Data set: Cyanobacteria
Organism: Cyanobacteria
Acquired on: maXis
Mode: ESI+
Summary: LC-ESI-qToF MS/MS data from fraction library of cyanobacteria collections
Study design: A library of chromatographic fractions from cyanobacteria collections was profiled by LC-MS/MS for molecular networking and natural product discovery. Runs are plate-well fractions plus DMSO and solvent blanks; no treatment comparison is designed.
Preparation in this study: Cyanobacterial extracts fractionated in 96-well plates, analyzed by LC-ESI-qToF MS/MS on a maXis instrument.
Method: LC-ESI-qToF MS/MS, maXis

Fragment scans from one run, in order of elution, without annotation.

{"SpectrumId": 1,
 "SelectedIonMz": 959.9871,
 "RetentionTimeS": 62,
 "mass": [596.212, 708.698, 760.587, 820.638, 839.502, 922.003, 954.961, 957.994],
 "h": [60.3, 61.9, 63.5, 100.0, 65.1, 42.9, 61.9, 58.7]}

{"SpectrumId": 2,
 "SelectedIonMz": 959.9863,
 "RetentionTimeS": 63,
 "mass": [652.821, 676.649, 708.687, 726.718, 735.592, 770.305, 828.724, 858.615, 870.717, 884.111, 934.968],
 "h": [85.0, 68.3, 70.0, 80.0, 58.3, 100.0, 66.6, 61.6, 70.0, 70.0, 86.7]}

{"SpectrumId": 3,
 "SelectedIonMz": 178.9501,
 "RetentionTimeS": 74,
 "mass": [101.003, 102.004, 107.000, 107.998, 108.995, 110.007, 117.005, 134.956, 138.005, 139.009, 140.012, 146.008, 147.000, 159.005, 160.962, 162.973, 169.975, 176.966],
 "h": [100.0, 7.2, 7.4, 8.0, 8.9, 6.0, 10.2, 10.1, 7.5, 6.0, 14.2, 8.8, 7.0, 7.7, 6.4, 6.0, 7.4, 7.0]}

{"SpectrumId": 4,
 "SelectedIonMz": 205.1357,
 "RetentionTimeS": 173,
 "mass": [97.064, 114.953, 115.078, 117.032, 134.059, 143.990, 145.924, 151.075, 158.956, 162.973, 170.113, 174.079, 178.120, 179.126, 180.985, 186.114, 196.133, 205.132],
 "h": [4.2, 4.9, 4.3, 4.2, 6.2, 4.5, 4.3, 4.3, 5.0, 9.9, 5.2, 4.7, 54.8, 6.7, 5.5, 5.3, 15.4, 100.0]}

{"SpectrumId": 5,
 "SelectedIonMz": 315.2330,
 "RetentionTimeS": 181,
 "mass": [101.001, 149.024, 149.097, 155.140, 167.074, 201.081, 204.923, 205.094, 226.012, 226.168, 235.131, 237.071, 245.080, 281.250, 282.323, 284.121, 313.172, 313.209],
 "h": [18.7, 27.3, 18.4, 16.5, 20.9, 18.4, 18.4, 23.7, 20.9, 17.6, 16.9, 17.3, 19.8, 19.4, 18.0, 21.6, 17.3, 100.0]}

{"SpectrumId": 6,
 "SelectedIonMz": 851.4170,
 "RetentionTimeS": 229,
 "mass": [401.137, 437.135, 437.191, 438.196, 438.688, 438.917, 439.196, 452.874, 455.231, 584.971, 604.951, 629.653, 630.792, 674.878, 675.949, 784.754, 786.891, 807.992],
 "h": [7.1, 4.3, 100.0, 34.7, 8.4, 4.7, 9.6, 5.7, 4.7, 5.3, 4.9, 4.4, 5.5, 5.4, 5.5, 4.7, 5.2, 18.7]}

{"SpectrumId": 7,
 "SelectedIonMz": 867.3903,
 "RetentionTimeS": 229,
 "mass": [158.963, 226.886, 367.228, 367.926, 406.264, 419.242, 437.195, 453.168, 454.172, 455.172, 457.170, 528.292, 561.821, 612.912, 780.390, 813.286, 832.434, 843.761],
 "h": [6.6, 6.3, 7.6, 7.7, 6.9, 6.4, 8.5, 100.0, 33.8, 22.8, 6.4, 6.8, 6.6, 6.4, 6.4, 6.9, 9.7, 7.4]}

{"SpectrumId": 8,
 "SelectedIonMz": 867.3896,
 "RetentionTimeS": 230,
 "mass": [162.998, 246.934, 384.953, 391.900, 432.036, 437.197, 453.094, 453.164, 454.170, 455.165, 455.291, 456.170, 456.991, 457.157, 583.879, 755.922, 783.840, 819.274],
 "h": [4.3, 4.6, 5.8, 5.7, 5.4, 11.3, 4.8, 100.0, 18.3, 24.2, 4.8, 6.5, 4.1, 7.7, 4.7, 4.2, 4.1, 4.6]}

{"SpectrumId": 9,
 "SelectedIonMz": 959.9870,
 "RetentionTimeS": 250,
 "mass": [362.931, 635.184, 639.062, 661.252, 749.904, 759.242, 771.022, 774.391, 778.795, 786.679, 856.760, 880.250, 885.104, 890.286, 905.493, 910.489, 913.668, 957.965],
 "h": [79.7, 68.8, 70.3, 100.0, 60.9, 76.6, 62.5, 70.3, 76.6, 68.8, 65.6, 70.3, 89.1, 71.9, 71.9, 78.1, 70.3, 81.3]}

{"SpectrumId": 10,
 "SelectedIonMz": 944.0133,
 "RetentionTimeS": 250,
 "mass": [135.002, 226.946, 256.061, 278.922, 350.169, 419.250, 421.846, 510.854, 512.832, 613.163, 648.996, 651.224, 821.018, 843.715, 853.908, 878.815, 878.975, 881.230],
 "h": [84.3, 74.5, 78.4, 100.0, 70.6, 100.0, 70.6, 74.5, 70.6, 96.1, 90.2, 90.2, 100.0, 76.5, 82.4, 68.6, 74.5, 92.2]}

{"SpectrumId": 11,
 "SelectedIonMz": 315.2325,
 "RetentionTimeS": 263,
 "mass": [149.092, 154.979, 181.058, 205.051, 209.089, 215.141, 223.071, 223.170, 234.988, 239.054, 242.042, 245.198, 257.180, 271.084, 271.264, 291.896, 313.168, 313.201],
 "h": [75.2, 44.6, 45.6, 50.5, 47.5, 45.6, 43.6, 42.6, 45.6, 49.5, 53.5, 43.6, 43.6, 43.6, 57.4, 42.6, 71.3, 100.0]}

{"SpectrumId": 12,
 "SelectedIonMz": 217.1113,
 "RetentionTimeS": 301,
 "mass": [131.970, 134.958, 158.021, 176.942, 178.943, 186.098, 190.047, 193.215, 197.972, 198.005, 205.813, 214.966, 215.086],
 "h": [51.5, 64.7, 52.9, 100.0, 55.9, 58.8, 76.5, 66.2, 60.3, 63.3, 51.5, 72.1, 58.8]}

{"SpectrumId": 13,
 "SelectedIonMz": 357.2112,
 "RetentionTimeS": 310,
 "mass": [173.074, 219.133, 220.929, 240.213, 263.206, 278.882, 282.898, 288.920, 298.973, 315.224, 317.046, 331.184, 339.277, 341.207, 341.763, 354.975, 355.174, 355.278],
 "h": [42.0, 44.3, 44.3, 39.8, 59.1, 42.0, 48.9, 100.0, 48.9, 42.0, 55.7, 46.6, 43.2, 47.7, 68.2, 50.0, 70.5, 56.8]}

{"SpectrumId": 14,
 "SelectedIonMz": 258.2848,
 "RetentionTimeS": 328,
 "mass": [66.918, 101.959, 107.963, 134.977, 156.937, 158.928, 183.212, 189.030, 189.090, 195.167, 203.064, 203.132, 219.097, 240.147, 240.272, 242.131, 247.894, 256.303],
 "h": [59.7, 72.2, 65.3, 50.0, 79.2, 50.0, 70.9, 50.0, 54.2, 50.0, 62.5, 70.9, 100.0, 65.3, 83.4, 57.0, 57.0, 95.9]}

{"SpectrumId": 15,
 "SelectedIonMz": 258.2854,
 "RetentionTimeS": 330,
 "mass": [95.085, 139.107, 153.979, 159.076, 163.153, 168.063, 178.943, 187.062, 188.787, 192.938, 197.972, 213.004, 216.946, 219.182, 222.142, 235.012, 236.944, 254.757],
 "h": [66.7, 82.5, 73.0, 68.2, 90.5, 100.0, 77.8, 66.7, 63.5, 68.2, 77.8, 73.0, 65.1, 69.8, 74.6, 68.2, 80.9, 61.9]}

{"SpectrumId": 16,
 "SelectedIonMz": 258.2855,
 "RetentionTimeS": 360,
 "mass": [95.087, 105.095, 116.960, 121.954, 153.131, 160.911, 200.926, 219.097, 240.262, 241.102, 246.059, 256.128, 256.302],
 "h": [13.0, 18.2, 15.6, 14.9, 16.7, 16.4, 18.6, 16.4, 28.6, 14.9, 23.1, 13.4, 100.0]}

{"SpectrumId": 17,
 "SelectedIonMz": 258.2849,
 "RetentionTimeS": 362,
 "mass": [70.008, 124.082, 152.959, 155.182, 160.987, 187.057, 199.192, 203.990, 205.180, 219.097, 235.074, 240.271, 256.259, 256.298],
 "h": [13.4, 12.3, 13.4, 9.7, 11.3, 10.2, 11.0, 9.4, 10.7, 11.8, 11.5, 10.7, 21.2, 100.0]}

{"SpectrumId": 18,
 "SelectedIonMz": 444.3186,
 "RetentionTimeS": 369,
 "mass": [158.961, 192.917, 203.096, 226.955, 232.931, 290.870, 291.240, 328.859, 348.020, 362.196, 438.713, 440.754, 441.126, 441.267, 441.309, 441.764, 442.268, 442.758],
 "h": [20.9, 18.1, 17.7, 29.7, 14.5, 17.7, 20.9, 18.5, 16.1, 19.7, 14.5, 19.3, 16.9, 80.3, 23.3, 100.0, 20.5, 17.7]}

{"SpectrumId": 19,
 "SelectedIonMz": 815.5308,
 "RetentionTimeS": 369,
 "mass": [270.976, 309.988, 345.215, 350.896, 395.212, 404.909, 434.787, 487.921, 501.912, 587.872, 638.821, 640.779, 641.812, 725.945, 741.746, 745.687, 763.300, 812.543],
 "h": [91.1, 75.0, 80.4, 64.3, 71.4, 71.4, 64.3, 73.2, 87.5, 67.9, 71.4, 69.6, 78.6, 92.9, 71.4, 69.6, 100.0, 67.9]}

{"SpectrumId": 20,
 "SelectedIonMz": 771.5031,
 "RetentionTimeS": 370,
 "mass": [302.144, 306.891, 358.192, 434.194, 435.754, 445.177, 501.194, 539.716, 563.081, 565.142, 657.766, 689.072, 697.298, 701.825, 705.912, 723.945, 767.514, 769.536],
 "h": [65.6, 68.8, 64.1, 62.5, 67.2, 70.3, 60.9, 75.0, 65.6, 56.2, 62.5, 73.4, 67.2, 59.4, 90.6, 57.8, 100.0, 73.4]}

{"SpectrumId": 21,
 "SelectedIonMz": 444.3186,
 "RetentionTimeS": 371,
 "mass": [141.164, 236.914, 244.121, 262.125, 277.103, 301.176, 341.237, 358.169, 362.211, 363.295, 399.258, 401.189, 429.108, 441.294, 441.760, 442.255],
 "h": [53.0, 53.0, 49.4, 44.6, 57.8, 50.6, 44.6, 59.0, 60.2, 44.6, 50.6, 50.6, 48.2, 54.2, 100.0, 55.4]}

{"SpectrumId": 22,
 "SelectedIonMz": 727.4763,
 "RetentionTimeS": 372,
 "mass": [197.046, 199.099, 226.950, 316.005, 331.180, 341.035, 411.091, 419.189, 437.172, 441.301, 462.384, 489.263, 534.877, 563.322, 585.264, 631.767, 653.954, 723.505],
 "h": [78.0, 71.1, 83.0, 72.9, 78.0, 96.6, 71.1, 78.0, 71.1, 74.6, 78.0, 81.3, 76.3, 74.6, 94.9, 93.2, 76.3, 100.0]}

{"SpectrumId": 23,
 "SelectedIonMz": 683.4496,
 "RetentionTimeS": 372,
 "mass": [239.091, 246.109, 291.094, 356.848, 398.960, 419.198, 424.884, 463.241, 549.287, 556.925, 570.239, 575.923, 590.752, 597.322, 666.076, 680.496, 681.772],
 "h": [100.0, 78.4, 90.2, 70.5, 100.0, 96.0, 68.6, 82.3, 68.6, 76.5, 74.5, 72.5, 76.5, 56.8, 78.4, 90.2, 92.1]}

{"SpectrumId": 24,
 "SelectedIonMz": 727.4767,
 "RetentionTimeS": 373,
 "mass": [128.953, 226.953, 283.018, 288.921, 348.172, 413.273, 416.878, 441.289, 465.870, 486.950, 537.767, 546.004, 584.750, 648.287, 680.090, 686.358, 725.360, 725.435],
 "h": [74.5, 96.3, 87.2, 83.6, 89.1, 67.2, 72.7, 85.4, 67.2, 65.4, 76.3, 67.2, 72.7, 80.0, 67.2, 100.0, 74.5, 69.1]}

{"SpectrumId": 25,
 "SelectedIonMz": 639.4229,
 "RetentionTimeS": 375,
 "mass": [202.110, 226.950, 306.180, 361.159, 366.199, 392.207, 432.466, 439.122, 472.913, 473.990, 553.299, 563.832, 564.745, 569.437, 569.802, 596.250, 602.726, 635.451],
 "h": [51.7, 93.0, 55.2, 51.7, 52.8, 50.6, 50.6, 49.4, 50.6, 56.3, 100.0, 51.7, 62.0, 63.2, 51.7, 50.6, 57.4, 86.2]}

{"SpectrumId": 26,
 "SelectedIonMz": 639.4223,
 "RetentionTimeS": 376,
 "mass": [155.063, 215.086, 216.091, 226.954, 232.096, 240.975, 259.951, 288.154, 300.879, 310.195, 351.019, 365.152, 436.074, 553.299, 591.859, 609.094, 610.145, 636.465],
 "h": [53.2, 53.2, 64.6, 72.2, 53.2, 64.6, 53.2, 78.5, 59.5, 67.1, 55.7, 55.7, 55.7, 100.0, 58.3, 79.8, 58.3, 97.5]}

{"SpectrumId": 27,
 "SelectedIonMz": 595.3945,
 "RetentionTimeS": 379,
 "mass": [149.097, 156.076, 170.091, 183.118, 198.106, 248.208, 276.090, 277.942, 395.885, 409.833, 413.860, 443.822, 458.128, 467.900, 479.848, 508.752, 527.858, 559.761],
 "h": [72.2, 66.7, 72.2, 58.4, 100.0, 59.7, 57.0, 72.2, 61.1, 76.4, 59.7, 66.7, 59.7, 63.9, 65.3, 65.3, 57.0, 57.0]}

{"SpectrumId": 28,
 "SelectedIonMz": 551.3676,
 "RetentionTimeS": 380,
 "mass": [166.940, 171.067, 173.035, 199.088, 278.902, 288.920, 311.205, 396.911, 416.723, 418.879, 425.208, 426.215, 465.237, 473.491, 526.988, 527.492, 527.995, 537.503],
 "h": [29.2, 27.9, 30.4, 28.6, 40.4, 34.2, 39.1, 29.8, 27.9, 33.5, 33.5, 32.3, 76.4, 29.2, 100.0, 59.0, 36.7, 28.6]}

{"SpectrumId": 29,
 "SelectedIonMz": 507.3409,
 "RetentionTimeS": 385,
 "mass": [141.089, 155.068, 204.103, 213.146, 214.121, 232.114, 239.963, 243.120, 297.004, 370.894, 381.189, 389.233, 397.058, 429.866, 443.775, 457.391, 462.773, 504.791],
 "h": [62.8, 72.1, 55.8, 81.4, 57.0, 59.3, 53.5, 100.0, 54.6, 54.6, 57.0, 55.8, 54.6, 58.1, 58.1, 58.1, 57.0, 54.6]}

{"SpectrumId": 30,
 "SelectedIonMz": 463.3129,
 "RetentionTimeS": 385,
 "mass": [95.047, 127.030, 156.071, 166.948, 174.207, 186.087, 267.114, 270.311, 305.317, 337.155, 338.163, 366.160, 377.189, 397.153, 419.185, 421.174, 434.728, 443.327],
 "h": [73.0, 66.7, 79.3, 76.2, 71.4, 63.5, 66.7, 77.8, 57.1, 76.2, 63.5, 87.3, 100.0, 79.3, 65.1, 58.7, 65.1, 80.9]}

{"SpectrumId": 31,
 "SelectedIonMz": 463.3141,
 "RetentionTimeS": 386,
 "mass": [156.073, 181.085, 186.091, 186.997, 189.080, 199.096, 215.074, 217.069, 262.950, 271.047, 271.257, 291.229, 358.188, 377.195, 396.887, 397.982, 406.219, 461.269],
 "h": [77.4, 74.2, 90.4, 64.5, 58.1, 90.4, 64.5, 58.1, 74.2, 59.7, 67.7, 72.6, 100.0, 77.4, 59.7, 61.3, 64.5, 62.9]}

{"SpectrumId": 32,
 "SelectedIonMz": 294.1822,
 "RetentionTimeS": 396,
 "mass": [115.076, 119.086, 140.110, 142.128, 160.137, 161.025, 161.136, 184.883, 195.073, 214.921, 226.954, 233.219, 237.116, 237.874, 251.937, 265.950, 269.108, 294.181],
 "h": [34.4, 30.6, 28.0, 35.7, 50.3, 33.1, 25.5, 30.6, 28.0, 29.3, 25.5, 24.9, 31.9, 25.5, 31.2, 25.5, 26.8, 100.0]}

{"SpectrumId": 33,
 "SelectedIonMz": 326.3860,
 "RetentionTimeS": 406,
 "mass": [105.964, 133.087, 139.110, 149.136, 186.226, 233.170, 239.048, 245.185, 268.299, 280.926, 285.280, 286.315, 287.320, 288.319, 291.223, 294.275],
 "h": [48.1, 60.7, 70.9, 55.7, 100.0, 50.6, 58.2, 57.0, 50.6, 48.1, 91.1, 46.8, 40.5, 48.1, 49.3, 62.0]}

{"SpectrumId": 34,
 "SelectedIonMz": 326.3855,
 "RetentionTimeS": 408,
 "mass": [186.221, 187.226, 200.052, 232.864, 264.825, 286.285, 286.312, 292.066, 322.241],
 "h": [100.0, 28.1, 30.5, 47.7, 28.1, 24.2, 50.8, 28.9, 54.7]}

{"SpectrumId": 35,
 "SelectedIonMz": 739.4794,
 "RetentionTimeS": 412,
 "mass": [193.085, 226.947, 234.109, 236.103, 288.159, 361.202, 362.211, 365.205, 401.236, 489.276, 505.279, 515.311, 552.590, 612.363, 613.366, 614.368, 625.406, 626.378],
 "h": [5.2, 10.2, 16.4, 4.9, 4.8, 5.0, 8.8, 5.0, 7.2, 5.1, 5.7, 10.2, 5.7, 100.0, 44.1, 12.1, 6.3, 8.3]}

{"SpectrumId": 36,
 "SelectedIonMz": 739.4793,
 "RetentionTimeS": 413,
 "mass": [234.108, 288.157, 309.203, 383.231, 401.273, 514.310, 516.308, 612.361, 613.364, 614.363, 626.379, 627.378],
 "h": [6.9, 10.3, 3.3, 3.5, 3.2, 3.7, 5.7, 100.0, 39.2, 8.9, 7.2, 7.4]}

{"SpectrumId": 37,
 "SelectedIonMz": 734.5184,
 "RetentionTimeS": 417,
 "mass": [120.989, 129.986, 205.111, 226.948, 229.169, 234.110, 243.941, 288.144, 309.204, 471.328, 542.897, 612.359, 613.357, 647.790, 656.261, 717.484, 730.369, 731.427],
 "h": [19.0, 21.5, 20.7, 38.8, 26.2, 33.8, 21.1, 37.1, 19.0, 19.0, 23.6, 100.0, 52.3, 23.2, 26.2, 34.2, 19.4, 28.7]}

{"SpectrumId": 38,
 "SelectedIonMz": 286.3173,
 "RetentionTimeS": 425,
 "mass": [102.090, 111.125, 112.119, 116.103, 146.111, 154.984, 158.963, 200.173, 215.051, 220.939, 227.027, 262.006, 268.288, 269.151, 269.249, 284.292, 284.332],
 "h": [22.3, 19.0, 23.4, 21.7, 23.9, 23.9, 19.6, 24.5, 22.8, 18.5, 29.9, 22.8, 22.8, 22.3, 20.1, 40.8, 100.0]}

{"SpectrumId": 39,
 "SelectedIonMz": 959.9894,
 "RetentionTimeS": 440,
 "mass": [135.000, 158.958, 517.918, 544.980, 616.884, 689.855, 764.657, 825.093, 850.177, 861.344, 866.714, 881.825, 883.765, 890.748, 892.353, 893.774, 896.251, 898.403],
 "h": [70.4, 88.8, 70.4, 77.7, 79.6, 72.2, 77.7, 87.0, 72.2, 100.0, 88.8, 74.1, 94.4, 77.7, 88.8, 77.7, 75.9, 74.1]}

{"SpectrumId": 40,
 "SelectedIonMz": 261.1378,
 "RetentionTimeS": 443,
 "mass": [116.060, 198.956, 208.968, 255.984, 258.276, 259.121, 259.283],
 "h": [54.4, 52.2, 47.7, 43.3, 38.9, 100.0, 31.1]}

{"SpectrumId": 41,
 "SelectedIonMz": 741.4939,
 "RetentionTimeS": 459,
 "mass": [242.925, 291.203, 333.063, 343.908, 352.867, 425.209, 463.215, 468.917, 478.872, 506.273, 517.317, 521.389, 578.290, 614.375, 615.379, 616.376, 629.415, 718.505],
 "h": [17.5, 19.7, 17.5, 21.0, 23.1, 20.1, 17.0, 17.9, 22.7, 17.5, 22.7, 24.9, 16.6, 100.0, 64.2, 36.2, 16.6, 19.7]}

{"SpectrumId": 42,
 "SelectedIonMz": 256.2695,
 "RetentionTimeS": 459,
 "mass": [107.086, 111.114, 121.108, 167.916, 183.920, 197.908, 214.943, 219.212, 220.203, 233.092, 237.227],
 "h": [62.7, 71.7, 61.2, 67.2, 100.0, 61.2, 59.7, 59.7, 71.7, 52.3, 73.2]}

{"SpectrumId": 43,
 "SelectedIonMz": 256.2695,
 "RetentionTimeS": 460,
 "mass": [102.094, 111.087, 115.964, 116.101, 123.118, 125.098, 143.084, 165.903, 180.119, 181.090, 181.122, 214.013, 214.211, 215.010, 224.122, 236.939, 239.146],
 "h": [53.9, 46.1, 64.5, 48.7, 59.2, 52.6, 63.2, 65.8, 72.4, 100.0, 79.0, 52.6, 48.7, 76.3, 47.4, 59.2, 56.6]}

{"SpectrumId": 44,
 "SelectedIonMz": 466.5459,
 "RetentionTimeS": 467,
 "mass": [135.000, 189.085, 208.908, 215.080, 237.141, 240.275, 249.131, 265.954, 270.314, 282.995, 329.903, 368.300, 389.214, 440.817, 463.275, 463.776, 464.302, 464.363],
 "h": [35.6, 47.5, 44.1, 33.0, 38.2, 40.7, 40.7, 32.2, 32.2, 31.4, 33.9, 37.3, 49.2, 31.4, 33.0, 32.2, 100.0, 37.3]}

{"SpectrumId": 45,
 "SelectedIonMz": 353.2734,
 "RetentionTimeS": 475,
 "mass": [158.936, 160.132, 193.193, 214.922, 217.116, 218.176, 220.930, 226.185, 313.918, 314.295, 319.987, 324.283, 331.302, 331.879, 333.197, 338.329, 339.075, 351.184],
 "h": [70.6, 48.2, 48.2, 47.1, 47.1, 100.0, 64.7, 52.9, 57.6, 50.6, 54.1, 57.6, 60.0, 47.1, 51.8, 64.7, 48.2, 65.9]}

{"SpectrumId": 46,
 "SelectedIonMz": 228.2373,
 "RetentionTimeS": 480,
 "mass": [105.936, 109.103, 114.056, 143.995, 144.081, 145.936, 160.097, 160.816, 163.942, 187.120, 192.944, 210.219, 211.983],
 "h": [59.5, 64.8, 48.6, 56.7, 64.8, 100.0, 55.4, 52.7, 68.9, 79.7, 60.8, 87.8, 66.2]}

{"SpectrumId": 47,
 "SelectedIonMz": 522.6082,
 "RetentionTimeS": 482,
 "mass": [184.884, 257.068, 270.324, 288.935, 302.206, 327.212, 337.859, 383.830, 466.837, 516.489, 519.356, 520.320],
 "h": [79.0, 84.2, 100.0, 64.9, 68.4, 66.7, 66.7, 66.7, 84.2, 82.5, 70.2, 77.2]}

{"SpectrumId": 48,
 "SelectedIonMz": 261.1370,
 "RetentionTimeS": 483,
 "mass": [130.127, 151.976, 177.074, 181.123, 187.055, 191.788, 200.870, 220.939, 229.113, 247.933, 258.276, 259.075, 259.110, 259.166, 259.280],
 "h": [29.9, 26.1, 29.9, 22.9, 26.7, 25.5, 22.3, 22.3, 22.9, 29.3, 31.8, 26.1, 40.7, 22.9, 100.0]}

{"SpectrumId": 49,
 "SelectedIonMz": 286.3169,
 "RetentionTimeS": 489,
 "mass": [125.073, 144.102, 158.114, 209.156, 218.891, 220.937, 228.183, 228.225, 229.237, 245.148, 248.199, 253.187, 275.192, 284.289, 284.337],
 "h": [36.1, 41.7, 38.0, 48.2, 38.0, 38.0, 42.6, 47.2, 52.8, 42.6, 44.4, 37.1, 46.3, 100.0, 43.5]}

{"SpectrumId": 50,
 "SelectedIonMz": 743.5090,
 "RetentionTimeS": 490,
 "mass": [154.089, 218.912, 226.950, 292.183, 325.171, 469.814, 472.912, 474.961, 488.273, 488.902, 551.847, 609.901, 616.392, 617.395, 668.334, 696.931, 724.407, 741.470],
 "h": [19.6, 17.9, 37.0, 17.0, 17.9, 17.4, 17.4, 18.7, 18.3, 20.0, 16.6, 16.6, 100.0, 33.2, 19.6, 18.7, 18.7, 23.8]}

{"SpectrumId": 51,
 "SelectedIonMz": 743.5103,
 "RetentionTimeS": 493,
 "mass": [129.993, 133.090, 176.982, 201.971, 234.119, 265.975, 292.196, 340.238, 455.308, 475.859, 488.321, 519.347, 542.930, 544.313, 616.389, 617.392, 618.383, 629.422],
 "h": [8.0, 8.2, 9.7, 9.9, 13.5, 10.8, 13.5, 8.2, 9.2, 8.3, 8.5, 29.2, 9.4, 7.8, 100.0, 42.7, 17.2, 9.9]}

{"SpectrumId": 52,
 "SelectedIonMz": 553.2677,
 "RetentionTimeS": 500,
 "mass": [189.088, 303.141, 332.329, 353.926, 419.196, 420.188, 447.179, 455.002, 466.240, 469.313, 482.267, 488.185, 527.497, 529.002, 538.981, 551.292, 551.357, 551.627],
 "h": [29.0, 31.9, 30.4, 32.6, 31.2, 55.8, 32.6, 35.5, 31.2, 29.7, 31.9, 34.1, 31.9, 34.1, 29.7, 38.4, 100.0, 32.6]}

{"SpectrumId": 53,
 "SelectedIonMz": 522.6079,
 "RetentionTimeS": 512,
 "mass": [129.990, 226.940, 231.923, 236.792, 270.312, 302.061, 320.864, 325.059, 350.930, 370.044, 474.874, 478.829, 479.927, 489.488, 507.501, 519.342, 520.304, 520.586],
 "h": [76.5, 68.6, 80.4, 78.4, 74.5, 96.1, 88.2, 96.1, 72.5, 68.6, 74.5, 70.6, 72.5, 82.4, 94.1, 100.0, 86.3, 70.6]}

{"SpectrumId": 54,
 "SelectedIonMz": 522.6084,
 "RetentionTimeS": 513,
 "mass": [168.973, 218.135, 242.963, 320.857, 330.883, 339.280, 344.986, 397.249, 454.027, 462.997, 470.176, 490.805, 498.484, 503.938, 507.492, 507.998, 519.020, 520.581],
 "h": [39.5, 36.1, 31.9, 39.5, 30.2, 31.9, 41.2, 35.3, 31.1, 32.8, 34.4, 42.9, 81.5, 32.8, 100.0, 32.8, 39.5, 54.6]}

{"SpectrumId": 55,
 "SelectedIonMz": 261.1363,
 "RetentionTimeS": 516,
 "mass": [100.049, 141.908, 189.863, 203.064, 216.156, 233.159, 259.078, 259.109, 259.173, 259.286],
 "h": [45.8, 42.1, 44.9, 39.3, 37.4, 40.2, 54.2, 22.4, 46.7, 100.0]}

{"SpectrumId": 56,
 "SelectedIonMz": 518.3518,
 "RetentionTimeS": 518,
 "mass": [59.974, 184.889, 226.952, 235.126, 255.148, 283.219, 454.777, 471.774, 474.447, 481.406, 485.278, 498.502, 507.505, 515.241, 515.387, 515.806, 516.312],
 "h": [66.6, 87.7, 70.2, 61.4, 70.2, 93.0, 63.1, 82.4, 63.1, 75.4, 70.2, 68.4, 100.0, 66.6, 54.4, 96.5, 64.9]}

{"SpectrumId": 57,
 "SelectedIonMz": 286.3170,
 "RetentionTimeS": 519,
 "mass": [98.981, 103.073, 127.147, 130.995, 141.958, 146.114, 184.897, 202.900, 215.086, 227.817, 237.963, 240.055, 256.077, 267.130, 269.226, 271.245, 284.291, 284.323],
 "h": [62.9, 82.3, 67.7, 80.7, 75.8, 71.0, 69.3, 61.3, 61.3, 77.4, 75.8, 64.5, 88.7, 71.0, 66.1, 100.0, 64.5, 67.7]}

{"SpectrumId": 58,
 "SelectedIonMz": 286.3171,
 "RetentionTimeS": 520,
 "mass": [116.948, 134.112, 158.114, 215.054, 217.093, 220.931, 237.105, 261.890, 284.222, 284.292],
 "h": [42.4, 53.2, 45.6, 50.0, 50.0, 88.0, 48.9, 44.6, 38.0, 100.0]}

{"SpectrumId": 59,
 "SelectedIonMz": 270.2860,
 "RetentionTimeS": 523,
 "mass": [158.122, 158.959, 162.057, 167.146, 188.878, 209.882, 230.882, 268.117],
 "h": [68.4, 82.5, 75.5, 73.7, 73.7, 100.0, 91.2, 66.7]}

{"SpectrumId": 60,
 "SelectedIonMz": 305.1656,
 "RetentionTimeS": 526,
 "mass": [143.086, 150.974, 170.991, 212.877, 231.088, 232.888, 253.748, 257.966, 262.890, 263.238, 276.908, 285.273, 288.770, 303.107, 303.138, 303.169, 303.235],
 "h": [38.7, 32.4, 41.4, 41.4, 31.5, 53.2, 34.2, 33.3, 36.0, 32.4, 64.9, 33.3, 36.0, 100.0, 31.5, 72.1, 39.6]}

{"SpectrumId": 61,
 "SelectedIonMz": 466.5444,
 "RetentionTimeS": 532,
 "mass": [129.990, 161.061, 176.027, 197.969, 242.289, 308.868, 313.129, 363.151, 406.212, 423.244, 432.020, 463.278, 463.781, 464.299, 464.471],
 "h": [38.7, 38.7, 45.2, 40.9, 44.1, 71.0, 47.3, 39.8, 46.2, 60.2, 48.4, 100.0, 51.6, 84.9, 37.6]}

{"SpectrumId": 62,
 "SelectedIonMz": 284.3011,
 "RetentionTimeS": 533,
 "mass": [140.105, 144.143, 167.107, 273.797],
 "h": [93.0, 83.7, 100.0, 81.4]}

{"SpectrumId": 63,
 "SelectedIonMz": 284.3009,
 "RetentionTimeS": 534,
 "mass": [102.088, 128.949, 139.999, 141.164, 144.143, 151.099, 184.062, 187.011, 200.867, 203.067, 214.208, 223.101, 257.273, 263.238, 267.072, 268.306, 282.155, 282.286],
 "h": [70.7, 100.0, 74.2, 82.8, 82.8, 74.2, 70.7, 74.2, 69.0, 75.9, 72.4, 82.8, 79.3, 75.9, 72.4, 75.9, 70.7, 82.8]}

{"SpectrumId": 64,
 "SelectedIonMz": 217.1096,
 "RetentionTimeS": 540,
 "mass": [172.996, 215.091, 215.124, 217.106],
 "h": [6.2, 6.6, 11.1, 100.0]}

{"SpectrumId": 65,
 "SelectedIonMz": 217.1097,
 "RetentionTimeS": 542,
 "mass": [198.115, 215.086, 215.165],
 "h": [70.4, 100.0, 61.1]}

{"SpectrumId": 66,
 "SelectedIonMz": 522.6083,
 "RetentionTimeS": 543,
 "mass": [184.895, 255.988, 257.148, 259.121, 270.310, 298.162, 309.750, 381.300, 448.316, 461.307, 472.877, 473.457, 478.281, 503.299, 507.507, 519.397, 520.320, 520.577],
 "h": [88.9, 69.9, 88.9, 66.7, 73.0, 84.2, 69.9, 74.6, 68.3, 71.5, 85.7, 74.6, 69.9, 87.3, 95.2, 100.0, 73.0, 80.9]}

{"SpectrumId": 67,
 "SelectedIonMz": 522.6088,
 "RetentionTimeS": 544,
 "mass": [140.959, 158.969, 173.077, 205.015, 268.296, 270.313, 272.321, 275.896, 390.860, 451.203, 464.669, 480.477, 481.253, 483.837, 485.375, 506.560, 512.616, 520.576],
 "h": [25.9, 31.6, 28.5, 25.9, 26.6, 100.0, 34.8, 25.9, 30.4, 38.6, 29.7, 30.4, 27.8, 31.6, 44.9, 29.7, 29.7, 50.6]}

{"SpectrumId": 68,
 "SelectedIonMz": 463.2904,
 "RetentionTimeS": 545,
 "mass": [228.247, 325.332, 345.341, 362.931, 363.933, 373.717, 381.300, 385.227, 423.262, 429.339, 442.842, 463.292],
 "h": [56.7, 56.7, 59.7, 61.2, 53.7, 70.1, 58.2, 64.2, 53.7, 73.2, 65.7, 100.0]}

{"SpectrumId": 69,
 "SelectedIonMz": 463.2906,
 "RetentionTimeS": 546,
 "mass": [131.995, 145.098, 151.150, 158.959, 210.118, 313.203, 333.186, 360.029, 361.677, 393.199, 394.200, 445.369, 460.811, 463.297],
 "h": [42.5, 34.9, 39.6, 34.9, 57.6, 34.9, 34.9, 40.6, 42.5, 28.3, 41.5, 33.0, 35.8, 100.0]}

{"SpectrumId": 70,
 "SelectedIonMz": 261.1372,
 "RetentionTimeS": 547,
 "mass": [142.164, 196.876, 198.025, 199.125, 208.138, 217.143, 239.242, 259.079, 259.113, 259.158, 259.276],
 "h": [27.4, 26.7, 34.9, 26.0, 32.2, 43.1, 28.1, 41.1, 100.0, 43.1, 39.0]}

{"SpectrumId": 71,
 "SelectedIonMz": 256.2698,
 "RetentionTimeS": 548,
 "mass": [97.099, 150.996, 155.083, 190.003, 195.137, 211.141, 217.900, 228.159, 237.157],
 "h": [67.3, 65.4, 87.3, 85.4, 80.0, 81.9, 100.0, 70.9, 67.3]}

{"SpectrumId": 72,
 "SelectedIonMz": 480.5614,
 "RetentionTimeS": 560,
 "mass": [129.984, 207.051, 226.949, 258.958, 265.954, 271.143, 311.711, 344.258, 360.289, 364.958, 371.957, 417.203, 441.306, 449.437, 451.232, 474.311, 477.306, 478.275],
 "h": [42.5, 42.5, 54.0, 44.8, 40.2, 58.6, 41.4, 51.7, 42.5, 48.2, 50.5, 46.0, 100.0, 44.8, 54.0, 43.7, 43.7, 47.1]}

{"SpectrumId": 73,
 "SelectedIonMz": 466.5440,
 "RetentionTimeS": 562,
 "mass": [151.148, 226.955, 242.282, 265.962, 307.268, 328.917, 333.946, 374.356, 395.165, 428.984, 431.259, 441.171, 463.283, 463.347, 463.382, 463.779, 464.261, 464.312],
 "h": [58.7, 88.0, 50.6, 42.7, 48.0, 50.6, 65.3, 46.7, 70.7, 58.7, 65.3, 56.0, 100.0, 70.7, 64.0, 65.3, 54.7, 76.0]}

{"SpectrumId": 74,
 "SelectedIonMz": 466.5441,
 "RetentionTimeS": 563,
 "mass": [170.066, 220.937, 265.966, 283.176, 304.085, 327.972, 345.371, 385.215, 401.269, 426.934, 435.227, 445.165, 446.354, 462.466, 463.280, 463.778, 464.283, 464.802],
 "h": [38.5, 48.4, 59.3, 44.0, 56.0, 46.1, 38.5, 45.0, 48.4, 38.5, 40.7, 40.7, 41.8, 46.1, 72.5, 42.9, 100.0, 71.4]}
